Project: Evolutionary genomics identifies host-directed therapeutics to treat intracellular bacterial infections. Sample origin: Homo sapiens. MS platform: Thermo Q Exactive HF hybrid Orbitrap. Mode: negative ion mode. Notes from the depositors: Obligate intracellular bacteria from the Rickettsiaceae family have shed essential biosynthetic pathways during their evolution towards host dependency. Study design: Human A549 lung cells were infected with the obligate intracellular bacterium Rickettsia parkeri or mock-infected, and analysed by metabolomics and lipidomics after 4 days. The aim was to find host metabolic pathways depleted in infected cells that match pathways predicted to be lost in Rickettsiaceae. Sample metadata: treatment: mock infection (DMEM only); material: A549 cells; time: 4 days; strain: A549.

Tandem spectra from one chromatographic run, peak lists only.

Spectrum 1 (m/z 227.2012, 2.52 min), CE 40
strong (>30%): 227.2012
medium (5-30%): 145.1250 66.9715 50.0628

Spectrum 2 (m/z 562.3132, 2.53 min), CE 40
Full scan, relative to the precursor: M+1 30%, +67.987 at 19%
strong (>30%): 480.3114 283.2642
medium (5-30%): 301.7829 261.0569 257.1934 162.1495 109.0061 78.9580

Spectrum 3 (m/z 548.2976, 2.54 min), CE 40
strong (>30%): 480.3108 283.2640
medium (5-30%): 301.8022 216.3182 125.5687 120.3117 113.7796 112.6676 80.3135 64.1187 60.1310 50.7170

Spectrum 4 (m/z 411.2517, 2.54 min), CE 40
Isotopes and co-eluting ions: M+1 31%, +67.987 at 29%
strong (>30%): 329.2486 272.3298 98.8761 66.9493 66.0647

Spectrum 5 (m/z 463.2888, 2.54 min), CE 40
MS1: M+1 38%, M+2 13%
strong (>30%): 463.2892 96.9590
medium (5-30%): 301.7792 238.8516 59.0127
weak (<5%): 153.8162 77.0728

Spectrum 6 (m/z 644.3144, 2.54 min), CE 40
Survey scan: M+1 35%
strong (>30%): 480.3127 283.2632
medium (5-30%): 301.8064 301.7758 282.1828 95.0966 78.9578

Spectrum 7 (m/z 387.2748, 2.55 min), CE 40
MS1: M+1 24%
strong (>30%): 278.0447 132.5016 59.0128 55.6427 51.6311

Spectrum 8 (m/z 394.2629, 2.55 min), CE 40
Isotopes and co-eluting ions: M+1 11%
strong (>30%): 301.8020 61.9871
medium (5-30%): 301.7686 231.2343 79.1132

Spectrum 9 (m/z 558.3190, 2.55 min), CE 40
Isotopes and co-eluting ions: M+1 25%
strong (>30%): 333.2807
medium (5-30%): 388.8424 271.3375 189.1265 78.9579

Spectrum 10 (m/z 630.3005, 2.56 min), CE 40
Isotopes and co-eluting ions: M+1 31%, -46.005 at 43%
strong (>30%): 480.3088 301.8052 283.2650
medium (5-30%): 596.7279 368.9803 301.7698 276.2947 178.9150 118.9145 104.9583 67.9102

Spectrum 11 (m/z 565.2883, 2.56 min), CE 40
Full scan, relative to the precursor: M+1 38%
strong (>30%): 480.3104 301.7842 283.2637 61.9871
medium (5-30%): 546.9010 447.3422 223.0037 207.2027 87.9483 78.9577

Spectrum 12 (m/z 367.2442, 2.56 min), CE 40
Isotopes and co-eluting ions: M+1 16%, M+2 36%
strong (>30%): 212.2950 196.3932 73.1469

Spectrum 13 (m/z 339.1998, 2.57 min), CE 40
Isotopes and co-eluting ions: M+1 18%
strong (>30%): 339.2003 183.0117
medium (5-30%): 62.3401 52.3055 51.3661

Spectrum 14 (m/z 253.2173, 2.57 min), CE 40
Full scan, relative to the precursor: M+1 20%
strong (>30%): 253.2172
weak (<5%): 74.9631

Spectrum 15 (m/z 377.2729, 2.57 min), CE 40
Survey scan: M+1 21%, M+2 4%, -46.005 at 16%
strong (>30%): 246.7047 224.9221 88.0800 80.6933

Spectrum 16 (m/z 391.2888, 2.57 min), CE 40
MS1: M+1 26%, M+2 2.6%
strong (>30%): 59.0126
weak (<5%): 301.7815

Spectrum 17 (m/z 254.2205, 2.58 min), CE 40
strong (>30%): 254.2212
medium (5-30%): 186.7023 50.1558

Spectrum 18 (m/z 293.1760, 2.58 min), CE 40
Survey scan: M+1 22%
strong (>30%): 293.1774 236.1045 221.1543 220.1466 193.1588 136.0887 96.9593
medium (5-30%): 249.1865 192.1153 94.0796

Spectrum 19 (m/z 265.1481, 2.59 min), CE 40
strong (>30%): 265.1482 96.9590
weak (<5%): 104.1045 90.1197

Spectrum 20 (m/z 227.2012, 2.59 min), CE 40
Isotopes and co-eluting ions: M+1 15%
strong (>30%): 227.2012
medium (5-30%): 101.9081 60.9630 57.0333

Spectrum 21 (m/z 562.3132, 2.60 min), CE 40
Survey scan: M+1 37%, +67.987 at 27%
strong (>30%): 480.3106 283.2641
medium (5-30%): 465.2151 301.8101 301.7728 108.9221 78.9580

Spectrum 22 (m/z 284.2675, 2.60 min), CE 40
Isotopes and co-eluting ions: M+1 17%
strong (>30%): 284.2674
medium (5-30%): 242.9833 64.9024

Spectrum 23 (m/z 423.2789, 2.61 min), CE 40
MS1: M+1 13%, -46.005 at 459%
strong (>30%): 423.2785 96.9588
medium (5-30%): 301.7906 132.8431 51.9866

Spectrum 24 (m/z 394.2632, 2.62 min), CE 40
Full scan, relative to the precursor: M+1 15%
strong (>30%): 61.9872
medium (5-30%): 301.7756 190.7644 139.4514

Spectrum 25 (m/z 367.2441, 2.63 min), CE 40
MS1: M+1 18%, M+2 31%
strong (>30%): 301.8075 301.7672 282.7729 215.2297 202.9884 195.0986 138.9425 135.0969 108.8801 88.8933 59.0129

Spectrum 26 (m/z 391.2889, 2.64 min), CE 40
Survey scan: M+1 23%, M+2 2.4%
strong (>30%): 59.0125
weak (<5%): 301.8085

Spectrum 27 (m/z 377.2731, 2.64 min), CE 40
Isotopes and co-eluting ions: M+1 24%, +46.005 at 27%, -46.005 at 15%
strong (>30%): 301.7828 214.4775 181.8210 104.8313 57.9634 56.7554

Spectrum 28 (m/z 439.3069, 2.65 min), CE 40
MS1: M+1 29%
strong (>30%): 59.0129
medium (5-30%): 337.7335 301.7943 300.2682 258.2227 51.9017

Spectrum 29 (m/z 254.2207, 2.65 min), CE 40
strong (>30%): 254.2206
medium (5-30%): 201.2182 191.8096 153.0189

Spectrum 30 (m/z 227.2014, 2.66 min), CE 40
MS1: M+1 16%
strong (>30%): 227.2013
medium (5-30%): 179.5360 135.6426 53.6430 53.5191 53.0077

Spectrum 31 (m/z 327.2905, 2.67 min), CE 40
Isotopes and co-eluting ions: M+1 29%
strong (>30%): 327.2909
medium (5-30%): 301.7945 283.2428 280.9019 177.8811 141.0821 72.8829 56.0554

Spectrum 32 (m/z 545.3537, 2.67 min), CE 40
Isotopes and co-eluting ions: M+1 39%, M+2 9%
strong (>30%): 281.2490
medium (5-30%): 463.1346 436.9303 367.6953 301.7980 268.9042

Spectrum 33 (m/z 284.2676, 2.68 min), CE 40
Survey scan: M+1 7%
strong (>30%): 284.2677
medium (5-30%): 81.9223 78.2474 51.7022
weak (<5%): 100.6463 91.0683 90.7798 89.4882 61.1549 54.7781

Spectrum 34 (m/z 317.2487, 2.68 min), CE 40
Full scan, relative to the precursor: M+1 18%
strong (>30%): 317.2493
medium (5-30%): 301.8011 215.9215 143.8598

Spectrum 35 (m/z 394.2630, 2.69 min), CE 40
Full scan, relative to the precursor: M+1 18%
strong (>30%): 61.9870
medium (5-30%): 365.9110 301.7837 203.2313

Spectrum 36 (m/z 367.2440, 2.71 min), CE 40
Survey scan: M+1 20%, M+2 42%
strong (>30%): 301.8116 301.7787 217.0032

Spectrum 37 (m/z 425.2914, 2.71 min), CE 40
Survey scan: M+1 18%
strong (>30%): 301.7880 247.2246 123.6575 97.5308

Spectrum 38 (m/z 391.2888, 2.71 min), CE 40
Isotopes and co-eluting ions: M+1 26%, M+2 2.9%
strong (>30%): 59.0125
weak (<5%): 331.2666

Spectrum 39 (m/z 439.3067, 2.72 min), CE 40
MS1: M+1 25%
strong (>30%): 301.8050 59.0126
medium (5-30%): 291.3483 89.0871 79.0014 62.0710

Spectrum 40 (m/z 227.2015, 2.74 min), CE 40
strong (>30%): 227.2014
medium (5-30%): 186.5757 121.3322 119.0499 72.3328 56.1715
